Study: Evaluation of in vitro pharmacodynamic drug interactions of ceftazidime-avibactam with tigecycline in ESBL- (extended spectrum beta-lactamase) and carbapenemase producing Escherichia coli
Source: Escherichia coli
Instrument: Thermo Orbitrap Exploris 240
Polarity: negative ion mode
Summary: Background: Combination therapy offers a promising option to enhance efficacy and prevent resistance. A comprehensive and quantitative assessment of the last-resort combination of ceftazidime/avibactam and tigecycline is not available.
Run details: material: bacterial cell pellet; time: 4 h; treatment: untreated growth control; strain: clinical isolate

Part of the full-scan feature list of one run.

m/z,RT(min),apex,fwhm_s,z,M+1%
95.025,18.96,2.1e5,3,-,-
144.057,18.96,1.9e5,3,-,-
107.025,18.96,1.9e5,3,-,-
138.067,18.96,1.8e5,3,-,-
116.026,18.96,1.8e5,3,-,-
104.026,18.96,1.5e5,3,-,-
149.047,18.96,1.4e5,4,-,-
108.020,18.96,1.3e5,4,-,-
134.073,18.96,1.2e5,5,-,-
146.072,18.96,1.2e5,3,-,-
69.009,18.96,1.2e5,4,-,-
108.057,18.96,1.1e5,3,-,-
79.030,18.96,1.1e5,3,-,-
93.009,18.96,8.8e4,4,-,-
137.036,18.96,8.3e4,3,-,-
142.041,18.96,8.3e4,3,-,-
158.047,18.96,8.0e4,3,-,-
81.046,18.96,7.6e4,5,-,-
117.020,18.96,7.3e4,3,-,-
61.018,18.99,2.1e6,3,-,-
73.030,18.99,7.0e5,14,-,-
131.036,19.01,1.5e5,3,-,-
96.057,19.01,1.1e5,5,-,-
167.837,19.04,4.7e5,18,-,-
171.832,19.04,1.5e5,5,-,-
109.041,19.08,9.3e5,9,-,-
124.052,19.08,4.7e5,15,-,-
73.030,19.09,6.7e5,3,-,-
61.018,19.11,2.0e6,9,-,-
73.030,19.11,7.3e5,8,-,-
171.832,19.15,1.4e5,11,-,-
90.010,19.15,1.2e5,8,-,-
252.100,19.25,7.7e4,3,-,-
106.039,19.26,7.3e4,11,-,-
61.018,19.28,2.0e6,3,-,-
708.501,19.30,9.2e4,40,-,-
61.018,19.31,2.0e6,4,-,-
167.837,19.31,4.5e5,17,-,-
171.832,19.31,1.7e5,9,-,-
73.030,19.35,8.2e5,5,-,-
